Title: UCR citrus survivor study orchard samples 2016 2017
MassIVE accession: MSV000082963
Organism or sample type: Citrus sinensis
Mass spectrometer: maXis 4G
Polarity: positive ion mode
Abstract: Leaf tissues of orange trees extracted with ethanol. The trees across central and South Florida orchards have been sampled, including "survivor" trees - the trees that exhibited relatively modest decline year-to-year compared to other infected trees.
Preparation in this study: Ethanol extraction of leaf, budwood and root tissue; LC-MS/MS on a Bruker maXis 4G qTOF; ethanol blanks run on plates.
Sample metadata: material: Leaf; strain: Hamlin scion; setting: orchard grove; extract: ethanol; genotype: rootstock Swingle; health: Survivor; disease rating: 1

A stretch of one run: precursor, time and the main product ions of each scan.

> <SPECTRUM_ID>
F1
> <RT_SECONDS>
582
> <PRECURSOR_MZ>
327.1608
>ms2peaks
327.1647[100]; 308.1652[17]; 306.1667[14];
297.1486[11]; 297.1147[15]; 288.8952[14];
271.0982[15]; 255.0789[18]; 251.2126[11];
239.0663[11]; 217.0499[14]; 167.1382[13];
145.0190[14]; 99.0777[13]

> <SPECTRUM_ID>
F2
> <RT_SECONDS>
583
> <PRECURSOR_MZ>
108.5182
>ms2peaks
100.0262[37]; 98.0123[100]; 90.0462[100]

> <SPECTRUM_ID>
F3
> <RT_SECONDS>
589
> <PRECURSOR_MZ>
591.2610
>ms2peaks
591.2617[100]; 589.2397[6]; 538.9632[3];
532.2467[5]; 531.2349[12]; 516.1283[4];
501.7582[4]; 488.2428[10]; 487.2477[15];
474.2361[6]; 473.2414[7]; 444.2286[9];
360.8764[3]; 284.1981[3]

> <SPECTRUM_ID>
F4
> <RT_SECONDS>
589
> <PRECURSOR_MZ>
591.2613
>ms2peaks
591.2622[100]; 589.2491[5]; 532.2545[8];
531.2454[9]; 518.2343[3]; 489.2684[2];
488.2569[4]; 487.2540[13]; 486.2403[2];
485.2403[3]; 473.2361[5]; 445.2420[3];
444.2340[3]; 431.2225[3]

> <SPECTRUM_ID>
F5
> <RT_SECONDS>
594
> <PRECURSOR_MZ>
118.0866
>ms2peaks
118.0860[100]; 88.0236[4]

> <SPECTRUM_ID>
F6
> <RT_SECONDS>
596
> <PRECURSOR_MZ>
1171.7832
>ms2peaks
1171.7755[100]; 1150.8130[4]; 1107.8679[2];
1045.6156[2]; 991.7714[2]; 857.1597[2];
723.4920[2]; 680.5046[3]; 663.7640[2];
593.7031[2]; 593.2669[7]; 324.2422[3];
211.1479[2]; 102.0423[3]

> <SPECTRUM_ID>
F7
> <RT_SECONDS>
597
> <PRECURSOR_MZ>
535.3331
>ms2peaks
535.3267[11]; 479.2677[4]; 447.2832[3];
378.2004[4]; 377.2025[4]; 253.1800[31];
252.1757[100]; 252.1331[4]; 252.0939[3];
251.9092[3]; 222.1274[4]; 196.1118[17];
184.1106[5]; 181.0906[3]

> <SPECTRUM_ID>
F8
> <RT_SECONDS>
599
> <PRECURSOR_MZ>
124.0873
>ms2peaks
124.0884[100]; 116.9708[6]; 116.9397[5];
96.0268[6]

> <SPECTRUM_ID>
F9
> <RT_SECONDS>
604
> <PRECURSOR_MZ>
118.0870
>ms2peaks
118.0866[100]; 76.9342[8]

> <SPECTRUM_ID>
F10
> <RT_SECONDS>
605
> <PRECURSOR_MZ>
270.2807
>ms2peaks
270.2826[100]; 264.9240[6]; 253.1637[6];
227.9782[11]; 222.9703[8]; 222.9232[7];
155.0722[6]

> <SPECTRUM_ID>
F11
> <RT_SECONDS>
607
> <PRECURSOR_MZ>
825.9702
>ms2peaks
825.9620[100]; 823.0378[12]; 822.6394[13];
809.3345[12]; 734.1359[13]; 733.7373[12];
649.2198[14]; 583.9328[16]; 581.9381[14];
536.7601[12]; 519.2976[16]; 491.1332[13];
353.8493[14]; 316.1422[13]

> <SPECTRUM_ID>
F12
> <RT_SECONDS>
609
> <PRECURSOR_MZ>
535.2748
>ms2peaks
535.2725[100]; 533.2459[5]; 508.2762[5];
507.2777[9]; 462.2419[4]; 461.2313[5];
447.2281[13]; 447.1368[4]; 435.2540[12];
434.2450[4]; 433.2085[6]; 420.2401[6];
419.2157[5]; 252.1707[4]
